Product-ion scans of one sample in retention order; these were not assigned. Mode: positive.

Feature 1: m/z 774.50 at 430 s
727.4371, int 0.29
750.4197, int 0.22
751.4268, int 0.21
753.4213, int 0.24
755.4079, int 0.16
756.4116, int 0.17
757.4525, int 0.13
758.2124, int 0.13
759.2225, int 0.16
759.4048, int 0.11
760.2206, int 0.13
764.4210, int 0.17
765.4113, int 0.89
766.3977, int 0.43
767.4230, int 1.00
768.4385, int 0.40
769.4465, int 0.17
770.4006, int 0.15

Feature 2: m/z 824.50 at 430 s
551.5053, int 0.92
672.4505, int 0.51
749.4158, int 0.69
804.3757, int 0.74
804.4151, int 0.52
805.3722, int 1.00
806.5023, int 0.74
807.3297, int 0.47
807.6936, int 0.50
808.4269, int 0.47
811.4343, int 0.79
813.4021, int 0.63
814.4204, int 0.66
816.4791, int 0.50
818.3908, int 0.56
820.4006, int 0.88
821.4297, int 0.56
822.5038, int 0.48

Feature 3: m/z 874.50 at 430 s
656.3457, int 0.27
836.4795, int 0.29
850.4876, int 0.26
850.7901, int 0.38
851.4538, int 0.38
852.4669, int 0.55
853.5309, int 0.28
859.4686, int 0.36
860.4923, int 1.00
861.5176, int 0.93
862.4908, int 0.52
864.4841, int 0.87
865.4836, int 0.45
866.4702, int 0.40
867.4432, int 0.46
868.5990, int 0.25
871.1332, int 0.34
871.7679, int 0.25

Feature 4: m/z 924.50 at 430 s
902.4439, int 0.10
905.4791, int 1.00
906.2471, int 0.11
906.4953, int 0.38
907.4556, int 0.12
907.8155, int 0.14
908.4602, int 0.18
909.4442, int 0.10
910.3412, int 0.10
910.4707, int 0.13
910.7667, int 0.10
911.4375, int 0.17
912.5145, int 0.10
913.9340, int 0.15
915.4852, int 0.10
916.4511, int 0.13
920.4871, int 0.10
921.5142, int 0.19

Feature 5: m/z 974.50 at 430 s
951.6295, int 0.22
952.5228, int 0.32
957.1528, int 0.25
957.4687, int 0.26
958.4315, int 0.27
960.5258, int 0.22
961.5181, int 0.22
963.5094, int 0.35
964.4982, int 0.20
965.4791, int 0.53
966.4113, int 0.19
968.3748, int 0.34
970.4953, int 0.46
970.8329, int 0.27
971.5107, int 0.17
971.8394, int 0.20
972.4881, int 0.40
972.5876, int 1.00

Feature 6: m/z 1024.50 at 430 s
1001.7194, int 0.91
1004.5337, int 0.38
1006.1187, int 0.33
1009.5191, int 0.80
1009.7287, int 0.39
1009.9401, int 0.58
1010.1263, int 0.41
1010.3083, int 1.00
1010.5334, int 0.35
1014.3232, int 0.39
1014.5418, int 0.33
1014.8567, int 0.36
1016.2930, int 0.41
1017.7263, int 0.39
1017.9283, int 0.33
1018.1276, int 0.43
1018.5089, int 0.41
1021.4227, int 0.41

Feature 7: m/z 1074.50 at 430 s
250.9266, int 0.36
642.4590, int 0.35
864.3565, int 0.41
878.3405, int 0.51
905.4986, int 0.42
1010.3808, int 0.44
1034.4874, int 0.44
1035.4934, int 1.00
1052.0461, int 0.45
1053.5444, int 0.67
1054.1752, int 0.45
1059.3326, int 0.56
1059.5532, int 0.45
1061.3468, int 0.45
1062.0646, int 0.45
1062.4696, int 0.79
1068.6007, int 0.79
1069.5751, int 0.56

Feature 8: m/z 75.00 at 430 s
53.0004, int 0.09
53.0365, int 0.09
55.0517, int 0.12
56.0464, int 0.04
58.9920, int 0.03
59.0487, int 1.00
60.0441, int 0.14
60.0787, int 0.03
61.0381, int 0.15
69.0439, int 0.17
70.0631, int 0.03
72.0417, int 0.07

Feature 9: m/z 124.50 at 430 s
58.0653, int 0.59
59.0499, int 0.17
59.0733, int 0.15
65.0394, int 0.10
70.0665, int 0.07
72.0819, int 0.07
73.0637, int 0.15
77.0378, int 0.07
80.0498, int 0.07
91.0548, int 0.12
93.0592, int 0.06
115.0557, int 0.06
118.0867, int 1.00
119.0900, int 0.09
120.0803, int 0.07
121.0292, int 0.10
121.0914, int 0.11
122.0979, int 0.07

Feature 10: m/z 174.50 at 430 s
93.0656, int 0.22
107.0477, int 0.21
115.0539, int 0.28
120.0807, int 0.21
122.0287, int 0.21
128.0602, int 0.25
135.0449, int 0.53
135.0991, int 0.29
145.0669, int 0.33
146.0700, int 0.30
149.0235, int 1.00
157.0809, int 0.27
158.0947, int 0.21
159.0684, int 0.28
161.0890, int 0.34
162.1116, int 0.60
163.0426, int 0.43
163.1182, int 0.23

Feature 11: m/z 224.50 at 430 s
85.0274, int 0.76
91.0536, int 0.22
93.0684, int 0.21
118.0633, int 0.51
121.0308, int 0.21
129.0664, int 0.21
130.0560, int 0.35
132.0774, int 0.21
144.0803, int 0.27
146.0595, int 0.81
149.0223, int 0.71
159.0653, int 0.32
165.0531, int 0.25
187.0978, int 0.38
188.0695, int 1.00
189.0771, int 0.26
205.1573, int 0.77
220.1792, int 0.32

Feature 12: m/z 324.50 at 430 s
89.0600, int 0.67
133.0870, int 1.00
152.0869, int 0.07
177.1126, int 0.33
195.1222, int 0.07
221.1403, int 0.08
239.1487, int 0.13
265.1631, int 0.10
283.1780, int 0.15
301.1494, int 0.14
305.1589, int 0.08
309.1936, int 0.10
311.1728, int 0.08
314.2070, int 0.07
315.1394, int 0.07
317.0953, int 0.07
318.1983, int 0.15
321.1332, int 0.12

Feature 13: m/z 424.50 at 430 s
87.0435, int 0.07
89.0593, int 0.09
111.0438, int 0.05
133.0856, int 0.10
155.0688, int 0.06
175.0964, int 0.04
217.1046, int 0.04
261.1337, int 0.06
305.1591, int 0.05
401.2537, int 0.06
404.1938, int 0.10
406.1760, int 0.04
409.1485, int 0.12
411.2228, int 1.00
412.2290, int 0.34
413.2282, int 0.10
419.2625, int 0.06
420.2655, int 0.04

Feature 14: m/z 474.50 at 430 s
233.1667, int 0.12
341.0191, int 0.19
429.0926, int 0.16
445.1207, int 0.25
445.2731, int 0.28
446.2745, int 0.11
450.1887, int 0.16
451.1829, int 0.40
453.2457, int 0.22
455.2526, int 0.16
456.2780, int 0.14
457.2414, int 0.12
463.1566, int 0.15
463.2946, int 1.00
464.2975, int 0.36
467.2213, int 0.19
469.2084, int 0.25
472.2757, int 0.24

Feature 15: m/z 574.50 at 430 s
485.2713, int 0.12
551.2391, int 0.11
552.3417, int 0.10
553.2389, int 0.48
554.3456, int 0.11
555.2413, int 1.00
556.2490, int 0.35
557.2480, int 0.40
559.2722, int 0.29
561.2961, int 0.44
564.3042, int 0.22
565.2485, int 0.09
568.2845, int 0.10
569.2199, int 0.66
570.2294, int 0.10
570.3222, int 0.15
571.2305, int 0.34
572.3427, int 0.42

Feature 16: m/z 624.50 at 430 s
355.0701, int 0.12
531.3226, int 0.07
598.3633, int 0.08
601.2559, int 0.07
610.1876, int 0.21
610.2959, int 0.15
611.1905, int 0.16
611.3005, int 0.05
612.1863, int 0.12
612.3419, int 0.14
613.2383, int 0.12
613.3430, int 0.05
614.3547, int 0.11
615.2754, int 0.09
616.3751, int 1.00
617.2733, int 0.04
617.3775, int 0.43
618.3722, int 0.13

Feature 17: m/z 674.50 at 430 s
429.0855, int 0.10
569.2863, int 0.06
616.3700, int 0.19
617.3764, int 0.10
651.3289, int 0.09
652.3572, int 0.09
653.3823, int 0.07
654.3372, int 1.00
655.3400, int 0.43
656.3611, int 0.86
657.3571, int 0.37
658.3547, int 0.16
659.2898, int 0.21
668.3689, int 0.13
669.3652, int 0.09
670.3453, int 0.63
671.3516, int 0.25
672.3375, int 0.72

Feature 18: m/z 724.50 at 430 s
639.3601, int 0.55
642.3910, int 0.81
643.3752, int 0.52
683.4261, int 0.57
684.4084, int 0.65
692.3970, int 0.57
701.3573, int 0.64
703.3297, int 0.62
705.4125, int 0.68
709.4210, int 1.00
710.2849, int 0.99
711.4408, int 0.48
712.4483, int 0.73
714.2637, int 0.44
717.4368, int 0.52
719.3056, int 0.61
720.3448, int 0.46
721.3912, int 0.57

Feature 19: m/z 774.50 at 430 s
727.4351, int 0.22
728.4380, int 0.12
743.4289, int 0.08
750.4211, int 0.20
751.4292, int 0.14
753.4081, int 0.19
754.4204, int 0.13
755.3970, int 0.13
758.2110, int 0.11
759.4012, int 0.09
764.4424, int 0.15
765.4081, int 1.00
766.4139, int 0.45
767.4238, int 0.99
768.4355, int 0.34
769.4155, int 0.21
770.3932, int 0.08
771.3989, int 0.12

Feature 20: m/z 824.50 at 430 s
112.8951, int 0.37
355.0843, int 0.39
749.4354, int 0.37
807.3377, int 0.39
808.4128, int 0.61
809.4078, int 1.00
810.3555, int 0.50
811.3203, int 0.44
811.4197, int 0.44
812.4700, int 0.81
813.4014, int 1.00
814.4177, int 0.55
816.1008, int 0.50
817.3900, int 0.67
819.3419, int 0.89
820.4597, int 0.44
821.4961, int 0.76
822.2446, int 0.50

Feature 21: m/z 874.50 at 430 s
837.4818, int 0.67
838.5183, int 0.50
851.4612, int 0.89
853.4518, int 0.55
853.5087, int 0.66
854.5120, int 0.89
860.4883, int 1.00
861.4902, int 0.79
862.4832, int 0.55
863.4916, int 0.70
864.2592, int 0.72
864.4678, int 0.49
865.4191, int 0.73
865.4816, int 0.43
866.3455, int 0.47
868.4301, int 0.51
871.1202, int 0.64
872.4574, int 0.42

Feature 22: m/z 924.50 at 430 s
876.4693, int 0.14
901.4062, int 0.12
903.3265, int 0.09
905.4860, int 1.00
906.2480, int 0.13
906.4943, int 0.42
908.4828, int 0.29
909.5012, int 0.09
910.4721, int 0.14
911.4858, int 0.14
911.7440, int 0.10
912.3798, int 0.12
914.4599, int 0.09
915.5161, int 0.14
918.4164, int 0.15
919.5092, int 0.12
920.5135, int 0.21
922.3936, int 0.17

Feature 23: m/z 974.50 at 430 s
951.3559, int 0.35
951.9955, int 0.35
954.3082, int 0.31
956.4506, int 0.58
956.5797, int 0.28
956.8198, int 0.30
958.4258, int 0.52
961.5269, int 0.44
961.8469, int 0.38
962.2033, int 0.32
962.5543, int 0.55
964.4894, int 0.30
965.1075, int 0.32
965.4465, int 0.36
966.5120, int 0.46
970.1579, int 0.36
970.8328, int 0.40
972.5884, int 1.00

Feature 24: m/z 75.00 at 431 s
50.0153, int 0.03
51.0239, int 0.04
53.0020, int 0.11
53.0398, int 0.08
55.0148, int 0.02
55.0568, int 0.08
57.0753, int 0.03
58.0687, int 0.05
58.8678, int 0.05
59.0506, int 1.00
60.0533, int 0.11
60.0831, int 0.04
61.0322, int 0.14
69.0449, int 0.34
70.0671, int 0.10
72.0834, int 0.03

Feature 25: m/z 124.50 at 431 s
55.0535, int 0.10
56.0499, int 0.09
58.0656, int 0.82
59.0488, int 0.39
59.0725, int 0.24
65.0395, int 0.26
70.0670, int 0.10
72.0800, int 0.11
73.0633, int 0.23
77.0396, int 0.12
79.0520, int 0.14
91.0540, int 0.11
93.0365, int 0.11
105.0652, int 0.11
108.0794, int 0.10
118.0849, int 1.00
119.0884, int 0.13
121.0309, int 0.15

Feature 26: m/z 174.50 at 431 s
70.0638, int 0.21
73.0642, int 0.24
77.0378, int 0.19
79.0522, int 0.26
81.0688, int 0.28
84.9580, int 0.29
103.0481, int 0.20
105.0686, int 0.31
107.0489, int 0.35
133.0653, int 0.27
135.0415, int 0.50
146.0598, int 0.21
149.0222, int 1.00
150.0250, int 0.20
158.0954, int 0.21
162.1076, int 0.70
163.0363, int 0.43
163.1187, int 0.22

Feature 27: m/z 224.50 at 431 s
77.0380, int 0.26
85.0284, int 1.00
91.0542, int 0.20
93.0703, int 0.18
118.0663, int 0.43
129.0664, int 0.21
130.0506, int 0.52
143.0751, int 0.27
144.0873, int 0.20
146.0593, int 0.54
149.0233, int 0.57
159.0645, int 0.28
165.0548, int 0.28
170.0597, int 0.18
187.0966, int 0.55
188.0705, int 0.92
205.1587, int 0.68
220.1857, int 0.19

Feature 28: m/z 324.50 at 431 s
89.0594, int 0.79
133.0865, int 1.00
134.0882, int 0.12
157.0855, int 0.11
177.1147, int 0.42
197.9293, int 0.11
199.1688, int 0.10
221.1392, int 0.22
239.1508, int 0.10
261.1271, int 0.15
283.1768, int 0.20
301.1427, int 0.10
305.1013, int 0.10
305.1530, int 0.18
317.1212, int 0.12
318.1945, int 0.41
319.2013, int 0.15
321.1346, int 0.23

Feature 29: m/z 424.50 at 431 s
87.0443, int 0.11
89.0603, int 0.15
99.0453, int 0.05
111.0454, int 0.07
131.0705, int 0.06
133.0868, int 0.12
155.0714, int 0.08
185.1178, int 0.07
261.1362, int 0.07
305.1592, int 0.05
367.2012, int 0.04
401.2549, int 0.05
404.1960, int 0.08
409.1491, int 0.10
411.2247, int 1.00
412.2280, int 0.31
413.2330, int 0.06
419.2667, int 0.06

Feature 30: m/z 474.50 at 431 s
341.0167, int 0.17
445.1254, int 0.20
445.2711, int 0.27
446.1244, int 0.17
446.2833, int 0.12
450.1869, int 0.16
451.1823, int 0.44
453.2459, int 0.47
453.7511, int 0.13
455.2500, int 0.20
456.2768, int 0.20
462.2898, int 0.14
463.1597, int 0.19
463.2944, int 1.00
464.2960, int 0.47
467.2251, int 0.21
469.2083, int 0.25
472.2788, int 0.30

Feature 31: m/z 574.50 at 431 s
553.2332, int 0.56
554.2584, int 0.09
554.3367, int 0.09
555.2437, int 1.00
556.2532, int 0.23
557.2484, int 0.48
559.2726, int 0.12
559.3142, int 0.11
560.3265, int 0.11
561.2888, int 0.44
562.3080, int 0.17
564.3087, int 0.22
567.2197, int 0.10
568.2905, int 0.11
569.2310, int 0.71
570.2819, int 0.15
571.2216, int 0.26
572.3395, int 0.54

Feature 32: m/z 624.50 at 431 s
221.0862, int 0.05
355.0736, int 0.09
531.3197, int 0.09
598.3629, int 0.05
601.2620, int 0.08
608.3221, int 0.05
610.1880, int 0.22
610.3120, int 0.09
611.1882, int 0.14
611.3218, int 0.04
612.1824, int 0.09
612.3362, int 0.09
613.2548, int 0.11
614.3597, int 0.17
615.2722, int 0.11
616.3731, int 1.00
617.3754, int 0.40
618.3806, int 0.13

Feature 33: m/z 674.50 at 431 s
616.3679, int 0.18
651.3243, int 0.07
652.3516, int 0.14
654.3332, int 1.00
655.3334, int 0.48
656.3583, int 0.75
657.2841, int 0.10
657.3577, int 0.29
658.3595, int 0.23
659.3008, int 0.14
660.3063, int 0.09
661.2943, int 0.07
668.3569, int 0.17
669.3605, int 0.08
670.3652, int 0.51
671.3041, int 0.14
671.3733, int 0.12
672.3374, int 0.56

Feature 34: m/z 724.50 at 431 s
624.3814, int 0.55
642.3907, int 0.66
643.4030, int 0.68
683.4261, int 0.94
701.2880, int 0.53
703.2781, int 0.62
704.8860, int 0.49
706.3603, int 0.53
709.4078, int 0.96
710.4236, int 1.00
711.4139, int 0.77
712.3475, int 0.48
715.3266, int 0.75
717.4238, int 0.48
718.2786, int 0.72
719.3577, int 0.47
721.3951, int 0.70
722.3940, int 0.47

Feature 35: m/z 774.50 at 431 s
725.4181, int 0.09
727.4466, int 0.26
743.4475, int 0.14
750.4274, int 0.26
751.4285, int 0.24
753.4126, int 0.28
754.3975, int 0.19
755.4266, int 0.11
756.4398, int 0.19
757.4418, int 0.10
758.2430, int 0.09
759.2704, int 0.10
765.4075, int 0.97
766.4114, int 0.51
767.4322, int 1.00
768.4339, int 0.51
769.4168, int 0.22
770.4290, int 0.12

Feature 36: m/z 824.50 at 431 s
551.5131, int 0.44
577.5434, int 0.48
727.4666, int 0.57
749.4279, int 0.39
801.4477, int 1.00
804.2501, int 0.56
807.4492, int 0.37
809.3739, int 0.75
809.4236, int 0.76
811.3877, int 0.69
811.4450, int 0.63
813.4144, int 0.60
817.4005, int 0.76
818.4673, int 0.67
819.3307, int 0.57
820.4791, int 0.57
821.3774, int 0.44
822.5029, int 0.44

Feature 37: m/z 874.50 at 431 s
836.5106, int 0.42
838.5119, int 0.36
851.1115, int 0.46
851.4642, int 0.68
852.4237, int 0.72
853.4059, int 0.40
853.5042, int 0.52
855.2975, int 0.37
855.4258, int 0.39
858.4709, int 0.35
860.4893, int 1.00
861.4957, int 0.98
862.5010, int 0.44
863.4275, int 0.37
866.4028, int 0.39
866.4857, int 0.33
868.4774, int 0.54
870.4523, int 0.39

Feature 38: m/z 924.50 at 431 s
112.8961, int 0.19
603.5218, int 0.21
605.5522, int 0.36
607.5562, int 0.21
814.3581, int 0.19
903.4738, int 0.17
905.4818, int 1.00
906.4846, int 0.90
906.9164, int 0.24
907.4914, int 0.28
908.3770, int 0.24
909.5065, int 0.31
912.4745, int 0.32
914.8353, int 0.30
918.5119, int 0.22
919.5055, int 0.18
920.8656, int 0.20
921.3346, int 0.17

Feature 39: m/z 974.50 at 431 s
950.6070, int 0.36
951.0796, int 0.33
951.4135, int 0.38
951.5936, int 0.36
953.4869, int 0.61
956.5110, int 0.31
956.8215, int 0.31
959.6087, int 0.43
961.5127, int 0.28
961.5477, int 0.45
965.4140, int 0.57
966.2171, int 0.33
966.4415, int 0.29
970.1726, int 0.41
970.5171, int 1.00
970.8474, int 0.77
971.1682, int 0.33
972.5932, int 0.75

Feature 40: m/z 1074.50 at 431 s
112.8955, int 0.42
1016.2417, int 0.80
1052.1639, int 0.68
1053.7312, int 0.45
1057.0529, int 0.69
1057.7554, int 0.54
1058.2133, int 0.87
1061.4882, int 1.00
1062.1266, int 0.41
1063.5090, int 0.82
1064.5580, int 0.55
1065.3745, int 0.55
1065.5271, int 0.69
1067.4810, int 0.55
1068.3779, int 0.82
1070.4469, int 0.46
1071.0615, int 0.55
1072.6412, int 0.41

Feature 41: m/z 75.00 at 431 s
50.0169, int 0.02
51.0244, int 0.04
53.0018, int 0.12
55.0545, int 0.02
56.0500, int 0.04
58.0688, int 0.04
58.8833, int 0.05
59.0500, int 1.00
60.0459, int 0.08
60.0818, int 0.07
61.0381, int 0.16
65.0401, int 0.03
69.0442, int 0.24
70.0407, int 0.02
70.0649, int 0.08
72.0800, int 0.06
73.0661, int 0.02

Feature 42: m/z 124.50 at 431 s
55.0523, int 0.11
58.0638, int 0.88
59.0483, int 0.43
59.0703, int 0.28
65.0374, int 0.28
67.0549, int 0.13
70.0639, int 0.15
72.0795, int 0.19
73.0644, int 0.19
77.0376, int 0.16
81.0650, int 0.12
85.0598, int 0.13
93.0582, int 0.11
107.0732, int 0.14
108.0786, int 0.11
117.0694, int 0.11
118.0852, int 1.00
121.0267, int 0.14

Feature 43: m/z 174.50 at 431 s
70.0641, int 0.28
73.0650, int 0.26
91.0529, int 0.33
105.0684, int 0.33
118.0882, int 0.27
120.0809, int 0.35
133.0674, int 0.27
135.0449, int 0.45
135.0998, int 0.28
145.0697, int 0.28
146.0578, int 0.66
149.0248, int 1.00
150.0272, int 0.39
158.0943, int 0.29
162.1121, int 0.86
163.0405, int 0.43
163.1194, int 0.31
171.1088, int 0.27

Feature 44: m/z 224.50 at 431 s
69.0708, int 0.19
85.0285, int 1.00
91.0558, int 0.17
93.0700, int 0.24
118.0667, int 0.28
130.0541, int 0.44
146.0623, int 0.55
149.0260, int 0.65
155.0764, int 0.16
159.0658, int 0.29
165.0551, int 0.20
170.0597, int 0.19
177.0583, int 0.19
187.0976, int 0.51
188.0721, int 0.82
205.1600, int 0.71
209.1145, int 0.17
220.1854, int 0.23

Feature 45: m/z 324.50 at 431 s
89.0587, int 0.59
133.0857, int 1.00
177.1126, int 0.55
221.1373, int 0.22
239.1469, int 0.20
265.1600, int 0.17
279.1558, int 0.12
283.1775, int 0.20
297.1782, int 0.14
301.1443, int 0.19
305.0995, int 0.14
305.1613, int 0.11
309.1936, int 0.19
318.1935, int 0.75
319.1199, int 0.14
319.1991, int 0.14
320.2021, int 0.14
321.1287, int 0.25

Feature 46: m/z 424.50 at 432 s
87.0434, int 0.06
89.0579, int 0.08
99.0428, int 0.04
111.0439, int 0.05
131.0700, int 0.05
133.0852, int 0.11
155.0689, int 0.06
177.1128, int 0.04
195.1212, int 0.03
261.1332, int 0.06
401.2482, int 0.06
404.1917, int 0.09
405.1612, int 0.05
409.1499, int 0.12
411.2213, int 1.00
412.2258, int 0.27
413.2309, int 0.07
419.2637, int 0.05

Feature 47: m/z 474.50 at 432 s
261.1604, int 0.11
341.0176, int 0.22
429.0893, int 0.18
445.1198, int 0.31
445.2700, int 0.31
446.1174, int 0.12
450.1789, int 0.12
451.1815, int 0.36
453.2412, int 0.29
453.7472, int 0.10
455.2522, int 0.19
456.2719, int 0.15
462.2785, int 0.11
463.1585, int 0.21
463.2940, int 1.00
464.2964, int 0.38
469.2052, int 0.30
472.2777, int 0.21

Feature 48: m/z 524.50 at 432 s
281.0508, int 0.63
282.0518, int 0.24
463.2937, int 0.21
464.2979, int 0.19
501.2484, int 1.00
502.2480, int 0.34
505.3025, int 0.22
509.1994, int 0.40
510.3007, int 0.22
511.2036, int 0.20
513.2197, int 0.23
515.2833, int 0.50
516.2887, int 0.21
517.2819, int 0.62
518.2883, int 0.23
519.1354, int 0.18
519.3121, int 0.24
521.3018, int 0.18

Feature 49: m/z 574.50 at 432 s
553.2365, int 0.39
555.2410, int 1.00
556.2382, int 0.28
557.2520, int 0.52
558.2617, int 0.21
559.3020, int 0.11
561.2954, int 0.43
562.2681, int 0.12
562.3143, int 0.12
564.3115, int 0.27
565.3265, int 0.11
567.2170, int 0.14
569.2211, int 0.30
569.2766, int 0.29
570.2307, int 0.11
571.2328, int 0.22
572.2344, int 0.12
572.3461, int 0.43

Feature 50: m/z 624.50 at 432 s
355.0701, int 0.14
356.0730, int 0.07
513.3114, int 0.06
531.3170, int 0.13
586.3622, int 0.06
598.3535, int 0.09
601.2623, int 0.10
610.1869, int 0.20
610.3036, int 0.14
611.1911, int 0.16
612.1860, int 0.13
612.3289, int 0.08
613.2471, int 0.10
614.3529, int 0.13
615.2678, int 0.12
616.3716, int 1.00
617.3737, int 0.41
618.3743, int 0.11

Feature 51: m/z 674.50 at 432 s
569.2841, int 0.07
616.3724, int 0.19
617.3729, int 0.09
638.3528, int 0.06
652.3553, int 0.08
654.3363, int 1.00
655.3433, int 0.38
656.3578, int 0.70
657.3572, int 0.29
658.3364, int 0.11
659.2966, int 0.12
661.2949, int 0.08
666.3351, int 0.08
668.3693, int 0.15
669.3594, int 0.09
670.3592, int 0.52
671.3528, int 0.22
672.3380, int 0.65

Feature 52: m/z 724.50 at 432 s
639.3596, int 0.67
642.3878, int 1.00
656.3562, int 0.47
683.4160, int 0.50
702.3524, int 0.52
707.3627, int 0.57
709.4266, int 0.69
710.2762, int 0.47
715.2657, int 0.46
715.4399, int 0.85
717.3216, int 0.65
717.4277, int 0.70
718.4396, int 0.60
719.2687, int 0.49
719.3575, int 0.51
720.4097, int 0.48
721.3650, int 0.80
722.3589, int 0.66

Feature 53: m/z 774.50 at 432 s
727.4425, int 0.21
728.4419, int 0.11
750.4111, int 0.31
751.4124, int 0.29
753.4099, int 0.20
755.3917, int 0.16
758.2312, int 0.14
759.2274, int 0.11
760.2103, int 0.09
761.2687, int 0.09
764.4386, int 0.10
765.4003, int 1.00
766.3992, int 0.44
767.4265, int 0.96
768.4283, int 0.37
769.4142, int 0.17
770.4606, int 0.08
771.3682, int 0.09

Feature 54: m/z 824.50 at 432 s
767.4371, int 0.62
801.4313, int 0.58
802.3726, int 0.55
804.4703, int 0.53
805.3404, int 0.90
807.3850, int 1.00
810.4141, int 0.56
810.5098, int 0.66
811.4180, int 0.56
812.4653, int 0.58
813.4409, int 0.98
813.9433, int 0.61
814.4218, int 0.74
815.3889, int 0.80
816.4421, int 0.58
817.4067, int 0.82
820.5019, int 0.56
821.4214, int 0.95

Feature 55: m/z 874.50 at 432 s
579.5271, int 0.20
838.4925, int 0.29
840.3382, int 0.25
850.4859, int 0.22
850.7825, int 0.42
851.4718, int 0.45
852.4778, int 0.44
853.4963, int 0.27
856.3497, int 0.24
858.4569, int 0.39
860.4810, int 1.00
861.5061, int 0.66
863.4874, int 0.36
864.4839, int 0.71
864.8231, int 0.30
865.4664, int 0.24
866.4401, int 0.43
867.4687, int 0.26

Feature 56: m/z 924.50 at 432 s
877.4692, int 0.15
904.4489, int 0.33
904.8506, int 0.15
905.4944, int 1.00
906.3030, int 0.17
906.4911, int 0.84
907.4771, int 0.31
908.2091, int 0.16
908.4877, int 0.17
909.4916, int 0.40
910.0112, int 0.21
910.3909, int 0.14
911.4868, int 0.34
914.5179, int 0.18
914.8946, int 0.14
920.5100, int 0.31
921.3989, int 0.17
922.4863, int 0.14

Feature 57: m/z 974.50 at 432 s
951.5587, int 0.37
956.2388, int 0.39
956.4646, int 1.00
957.1501, int 0.37
957.9908, int 0.34
960.4313, int 0.34
961.5521, int 0.74
962.3668, int 0.34
963.5073, int 0.69
965.4164, int 0.34
965.5824, int 0.44
966.4679, int 0.37
967.3723, int 0.52
969.5071, int 0.47
970.1732, int 0.40
970.4960, int 0.49
971.1577, int 0.29
972.5806, int 0.93

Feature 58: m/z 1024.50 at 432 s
1001.7312, int 0.61
1001.9357, int 1.00
1002.5465, int 0.43
1003.5673, int 0.75
1004.3644, int 0.51
1005.3224, int 0.41
1009.7182, int 0.53
1009.9270, int 0.59
1010.1134, int 0.68
1010.3247, int 0.59
1010.5304, int 0.53
1014.5256, int 0.57
1014.6846, int 0.41
1017.9319, int 0.51
1018.0954, int 0.49
1018.3091, int 0.62
1018.5186, int 0.57
1024.4950, int 0.39

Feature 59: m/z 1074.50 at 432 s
1043.4237, int 0.75
1052.4111, int 0.60
1052.5558, int 0.90
1054.4785, int 1.00
1055.6429, int 0.60
1056.1439, int 0.75
1056.2494, int 0.80
1056.5924, int 0.65
1058.5696, int 0.70
1059.5509, int 0.80
1061.5295, int 0.50
1062.0754, int 0.65
1062.2751, int 0.80
1064.3335, int 0.60
1064.8634, int 1.00
1066.0896, int 0.70
1066.4032, int 0.50
1071.4452, int 0.70

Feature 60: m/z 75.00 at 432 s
50.0135, int 0.03
52.9996, int 0.12
53.0377, int 0.05
55.0513, int 0.04
56.0475, int 0.04
59.0493, int 1.00
60.0428, int 0.07
60.0806, int 0.02
61.0382, int 0.07
65.0379, int 0.04
69.0435, int 0.38
70.0454, int 0.02
70.0635, int 0.04
72.0776, int 0.07

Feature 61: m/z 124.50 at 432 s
55.0522, int 0.08
58.0635, int 0.74
59.0471, int 0.34
59.0708, int 0.23
65.0366, int 0.14
70.0637, int 0.08
72.0785, int 0.15
73.0625, int 0.22
77.0368, int 0.14
79.0505, int 0.11
80.0485, int 0.13
81.0681, int 0.09
91.0518, int 0.20
111.0757, int 0.08
117.0773, int 0.08
118.0848, int 1.00
119.0898, int 0.09
121.0267, int 0.14

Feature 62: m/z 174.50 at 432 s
55.0531, int 0.23
73.0658, int 0.26
77.0377, int 0.24
84.9594, int 0.40
105.0659, int 0.39
118.0655, int 0.22
120.0811, int 0.36
130.0878, int 0.21
133.0640, int 0.39
134.0931, int 0.22
135.0447, int 0.50
135.1055, int 0.32
149.0244, int 0.88
155.1556, int 0.21
158.0964, int 0.23
162.1118, int 1.00
163.0374, int 0.42
163.1169, int 0.36

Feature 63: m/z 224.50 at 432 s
69.0694, int 0.19
85.0285, int 0.74
93.0703, int 0.23
118.0663, int 0.26
129.0677, int 0.20
130.0498, int 0.57
131.0756, int 0.18
146.0599, int 0.45
147.0747, int 0.22
149.0245, int 0.85
159.0666, int 0.23
165.0587, int 0.22
187.0959, int 0.54
188.0679, int 0.73
189.0727, int 0.19
205.1587, int 1.00
219.1742, int 0.26
220.1808, int 0.20

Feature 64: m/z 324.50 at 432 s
89.0579, int 0.71
133.0840, int 1.00
157.0857, int 0.12
162.0934, int 0.10
177.1115, int 0.40
221.1385, int 0.16
265.1666, int 0.10
283.1755, int 0.26
301.1317, int 0.13
303.1061, int 0.14
305.1562, int 0.20
309.1815, int 0.14
311.1648, int 0.11
315.1330, int 0.17
317.1149, int 0.17
318.1888, int 0.66
319.1928, int 0.19
321.1226, int 0.11

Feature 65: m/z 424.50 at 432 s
87.0441, int 0.05
89.0602, int 0.07
111.0455, int 0.04
133.0862, int 0.12
155.0700, int 0.06
177.1125, int 0.03
217.1065, int 0.03
243.1202, int 0.04
261.1350, int 0.05
401.2545, int 0.07
404.1978, int 0.10
405.1423, int 0.05
407.1824, int 0.04
409.1490, int 0.16
411.2254, int 1.00
412.2302, int 0.27
413.2309, int 0.04
419.2663, int 0.07

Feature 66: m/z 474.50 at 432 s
190.1243, int 0.12
341.0210, int 0.23
429.0896, int 0.20
445.1210, int 0.32
445.2707, int 0.37
446.1229, int 0.14
451.1831, int 0.46
453.2432, int 0.28
455.2486, int 0.23
456.2816, int 0.13
462.2846, int 0.13
463.1574, int 0.20
463.2941, int 1.00
464.2956, int 0.34
467.2461, int 0.21
469.2044, int 0.37
470.2259, int 0.12
472.2753, int 0.15

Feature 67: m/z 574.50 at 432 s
552.3343, int 0.12
553.2357, int 0.32
554.2426, int 0.13
555.2430, int 1.00
556.2438, int 0.38
557.2514, int 0.40
558.2822, int 0.19
559.3046, int 0.18
561.2643, int 0.14
561.3100, int 0.33
562.2914, int 0.18
564.3147, int 0.17
568.3467, int 0.12
569.2222, int 0.49
569.2784, int 0.20
570.2525, int 0.29
571.2329, int 0.33
572.3392, int 0.57

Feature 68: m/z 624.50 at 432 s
355.0717, int 0.16
531.3202, int 0.09
598.3609, int 0.08
601.2578, int 0.10
608.3195, int 0.05
610.1878, int 0.20
610.2977, int 0.09
611.1830, int 0.10
612.1822, int 0.07
612.3322, int 0.12
613.2416, int 0.12
613.3519, int 0.05
614.2678, int 0.06
614.3572, int 0.13
615.2650, int 0.10
616.3710, int 1.00
617.3740, int 0.45
618.3767, int 0.12

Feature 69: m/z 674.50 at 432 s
616.3663, int 0.30
617.3656, int 0.11
652.3525, int 0.14
653.2336, int 0.09
654.3334, int 1.00
655.3393, int 0.42
656.3602, int 0.82
657.3645, int 0.35
658.3626, int 0.11
659.2889, int 0.12
661.2877, int 0.10
666.3392, int 0.09
668.3589, int 0.17
669.3638, int 0.09
670.3527, int 0.54
671.3304, int 0.12
671.3875, int 0.09
672.3326, int 0.66

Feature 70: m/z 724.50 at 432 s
638.3512, int 0.39
642.3872, int 1.00
701.2793, int 0.46
701.3408, int 0.44
703.2860, int 0.40
704.3334, int 0.57
705.3968, int 0.50
707.3880, int 0.63
709.4302, int 0.76
710.3407, int 0.36
710.4448, int 0.39
715.3334, int 0.53
715.4418, int 0.54
717.2961, int 0.52
717.4226, int 0.46
719.3536, int 0.36
721.3279, int 0.53
722.3848, int 0.43

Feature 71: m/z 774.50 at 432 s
727.4354, int 0.16
750.4223, int 0.21
751.4240, int 0.18
753.4134, int 0.20
754.3784, int 0.06
755.3765, int 0.06
755.4213, int 0.07
758.2198, int 0.11
758.3979, int 0.08
761.2917, int 0.09
763.4238, int 0.06
764.3255, int 0.08
764.4265, int 0.09
765.4042, int 1.00
766.4063, int 0.47
767.4273, int 0.98
768.4338, int 0.43
769.4100, int 0.15

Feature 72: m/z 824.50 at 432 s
749.4154, int 0.41
784.4485, int 0.77
801.3059, int 0.36
803.3716, int 0.53
805.3470, int 0.38
806.4820, int 0.51
809.4233, int 0.40
809.4750, int 0.36
810.1402, int 0.38
810.4155, int 0.53
810.4737, int 0.43
811.4536, int 0.38
812.3687, int 0.40
813.4130, int 1.00
814.4030, int 0.42
814.4650, int 0.34
816.8507, int 0.38
817.4264, int 0.70

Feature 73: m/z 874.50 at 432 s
577.5161, int 0.25
850.7818, int 0.45
851.1093, int 0.31
851.4450, int 0.29
852.3900, int 0.28
852.5724, int 0.33
853.0399, int 0.38
853.4971, int 0.44
860.4802, int 1.00
861.4963, int 0.80
862.4931, int 0.51
863.4990, int 0.28
864.4924, int 0.49
865.4730, int 0.38
867.4690, int 0.39
869.4184, int 0.28
872.4376, int 0.30
872.9417, int 0.28

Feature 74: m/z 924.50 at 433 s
903.4883, int 0.12
905.4694, int 1.00
906.4842, int 0.48
907.4960, int 0.56
908.5012, int 0.15
910.4526, int 0.19
911.4817, int 0.16
912.3616, int 0.11
912.5035, int 0.16
912.8370, int 0.11
914.3983, int 0.12
914.4592, int 0.12
914.5293, int 0.12
915.4258, int 0.11
918.4222, int 0.14
919.4966, int 0.15
920.5071, int 0.15
922.0275, int 0.11

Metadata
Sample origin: Homo sapiens
Acquired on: TripleTOF 5600+
Material: serum
Method: SWATH positive mode
Clinical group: NASH with hepatocellular carcinoma
Study: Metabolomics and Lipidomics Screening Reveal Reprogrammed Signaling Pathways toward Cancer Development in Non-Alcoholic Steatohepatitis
